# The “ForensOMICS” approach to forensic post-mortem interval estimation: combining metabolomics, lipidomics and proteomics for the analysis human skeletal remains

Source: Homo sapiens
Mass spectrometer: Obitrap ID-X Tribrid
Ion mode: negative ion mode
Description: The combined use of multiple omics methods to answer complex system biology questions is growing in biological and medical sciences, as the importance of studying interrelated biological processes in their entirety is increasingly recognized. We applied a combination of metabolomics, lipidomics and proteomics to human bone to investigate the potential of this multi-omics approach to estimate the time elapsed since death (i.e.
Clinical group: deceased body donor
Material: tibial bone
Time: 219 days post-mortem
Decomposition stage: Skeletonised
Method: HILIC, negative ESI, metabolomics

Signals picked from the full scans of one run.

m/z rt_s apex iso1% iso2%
442.239 234 3.7e4 - -
780.303 234 3.4e4 - -
788.552 234 3.4e4 - -
444.237 234 3.1e4 - -
767.535 234 2.9e4 - -
840.627 234 2.7e4 - -
1100.624 235 1.4e5 70 -
469.258 235 1.3e5 22 54
1099.621 235 7.9e4 - -
625.550 235 5.2e4 53 -
716.628 235 4.9e4 - -
957.685 235 4.8e4 71 -
587.313 235 4.1e4 - -
1105.868 235 3.8e4 83 -
1117.637 235 3.4e4 - -
513.347 235 3.3e4 - -
451.316 235 3.2e4 - -
735.484 235 2.7e4 - -
452.268 236 7.4e4 - -
689.518 236 5.1e4 - -
576.497 236 3.3e4 - -
1054.623 236 1.2e5 42 -
1073.878 236 5.1e4 91 -
635.534 236 3.8e4 - -
729.504 236 2.8e4 - -
586.449 237 8.5e4 33 -
774.536 237 7.4e4 43 -
1103.601 237 6.5e4 61 -
1003.644 237 6.2e4 58 -
1015.636 237 4.0e4 - -
787.664 237 2.8e4 - -
803.513 237 1.3e5 50 21
1027.586 237 1.2e5 54 -
715.625 237 9.8e4 - -
568.401 237 8.2e4 - -
1149.591 237 6.4e4 64 41
1109.649 237 5.9e4 - -
1143.656 237 3.2e4 - -
989.606 238 8.6e4 66 29
1080.640 238 3.6e4 - -
779.549 238 3.5e4 - -
1021.601 238 3.3e4 56 -
537.430 238 2.7e4 - -
829.711 238 4.8e4 64 -
473.361 238 2.7e4 - -
1007.671 239 3.2e4 83 -
1190.644 240 5.5e4 41 -
445.258 240 9.7e4 - -
394.273 240 5.2e4 - -
433.333 240 4.8e4 30 -
511.362 240 3.8e4 - -
655.388 240 3.1e4 - -
746.614 240 2.8e4 - -
523.378 241 5.4e4 42 -
1110.652 241 3.8e4 - -
603.388 241 3.3e4 - -
1119.883 241 3.2e4 68 -
679.453 242 5.7e4 44 -
1012.653 242 4.0e4 - -
423.309 242 8.4e4 23 47
669.504 243 1.0e5 56 -
587.429 243 5.1e4 52 -
717.467 243 4.3e4 51 -
745.611 243 4.1e4 - -
691.453 243 4.0e4 - -
1115.924 243 1.3e5 70 26
456.345 243 5.6e4 - -
737.505 243 5.2e4 - -
769.557 243 3.9e4 - -
890.593 243 3.1e4 - -
459.325 244 1.1e5 38 -
437.340 244 8.9e4 41 -
765.534 244 4.0e4 - -
508.471 244 2.8e4 - -
971.701 245 7.9e4 62 -
757.445 245 7.6e4 63 -
889.590 245 7.5e4 - -
617.462 245 6.9e4 - -
810.532 245 3.7e4 52 -
637.477 245 3.1e4 - -
599.409 245 1.6e5 47 -
736.502 245 1.3e5 - -
759.443 245 9.0e4 48 -
1076.668 245 8.7e4 - -
789.502 245 6.1e4 54 -
859.499 245 4.7e4 - -
674.501 245 4.3e4 - -
521.456 245 2.8e4 - -
594.853 246 5.3e4 - -
718.053 246 4.0e4 - -
644.454 247 5.0e4 53 -
783.461 247 3.3e4 - -
1075.665 248 1.4e5 - -
510.370 248 1.0e5 32 -
793.566 248 8.8e4 49 -
849.465 248 4.4e4 69 -
1069.639 248 2.7e4 - -
1141.940 249 1.3e5 76 29
703.533 249 1.2e5 55 -
1087.893 249 7.7e4 68 39
843.549 249 4.9e4 40 -
785.460 249 2.9e4 - -
1167.955 249 6.2e4 91 -
549.486 249 5.6e4 - -
861.522 249 5.5e4 63 -
545.503 249 4.0e4 - -
1093.657 249 3.8e4 - -
1038.678 250 6.6e4 48 -
1051.633 250 6.2e4 - -
1135.666 250 4.3e4 - -
462.369 250 3.1e4 - -
531.401 250 3.5e4 - -
495.440 251 4.2e4 - -
995.672 251 3.5e4 86 -
477.156 251 3.0e4 - -
612.428 251 1.2e5 37 -
1063.662 251 1.0e5 72 -
1177.641 251 6.0e4 80 -
1080.654 251 5.9e4 71 38
1169.684 251 5.6e4 75 34
654.329 251 4.9e4 - -
975.681 251 4.0e4 - -
650.459 251 3.6e4 - -
795.687 251 2.8e4 - -
1039.617 252 1.4e5 69 57
561.417 252 1.3e5 - -
989.606 252 6.3e4 57 -
1189.641 252 5.3e4 - -
1163.623 252 5.1e4 62 -
557.341 252 3.5e4 - -
1091.654 252 3.4e4 - -
985.643 252 3.1e4 - -
1191.646 252 2.9e4 - -
731.329 252 2.8e4 - -
1136.668 252 2.7e4 - -
575.433 253 1.3e5 48 -
1092.655 253 5.8e4 - -
1103.600 253 3.6e4 63 -
842.204 253 2.8e4 - -
537.487 253 1.2e5 43 -
1025.585 253 1.0e5 56 47
1052.606 253 5.3e4 - -
1113.636 254 9.3e4 70 49
387.095 254 3.9e4 - -
583.365 254 7.7e4 - -
562.420 254 5.6e4 - -
871.180 254 3.8e4 - -
917.170 255 4.8e4 93 -
1003.836 255 4.0e4 86 -
1123.663 256 8.3e4 71 -
1097.630 256 3.8e4 - -
562.490 256 2.8e4 - -
782.568 256 1.0e5 32 -
1155.956 256 8.2e4 73 -
600.464 256 8.2e4 34 -
775.557 256 8.1e4 - -
1104.705 256 7.9e4 76 65
1068.728 256 6.3e4 67 -
1114.734 256 6.2e4 47 -
505.331 256 3.9e4 - -
1131.723 256 3.8e4 66 -
584.369 256 3.1e4 - -
1075.893 257 1.2e5 83 35
837.464 257 1.1e5 62 20
750.516 257 7.7e4 55 -
564.342 257 7.2e4 45 -
771.461 257 7.1e4 48 93
985.717 257 6.3e4 64 -
803.518 257 6.1e4 43 -
873.515 257 3.3e4 - -
781.484 257 3.1e4 - -
867.602 257 2.8e4 - -
667.411 257 2.7e4 - -
903.606 257 4.8e4 68 -
845.564 257 3.7e4 - -
448.848 257 2.9e4 - -
531.437 258 7.0e4 40 -
605.443 258 4.8e4 - -
1157.966 258 3.0e4 - -
541.481 258 5.7e4 41 -
642.475 258 4.0e4 - -
792.546 260 2.8e4 - -
876.541 260 4.8e4 - -
799.475 260 3.7e4 53 -
674.479 260 2.9e4 - -
1181.971 261 1.2e5 80 35
863.480 261 7.1e4 47 -
1101.636 261 2.8e4 - -
628.458 261 8.6e4 54 -
561.486 261 6.7e4 - -
1101.909 261 5.0e4 81 -
857.564 261 4.7e4 82 -
619.478 261 4.3e4 - -
829.533 261 3.7e4 - -
929.623 261 3.6e4 47 -
546.393 261 2.9e4 - -
807.582 262 1.2e5 56 25
875.538 262 7.8e4 - -
797.476 262 5.9e4 - -
557.416 262 4.2e4 37 -
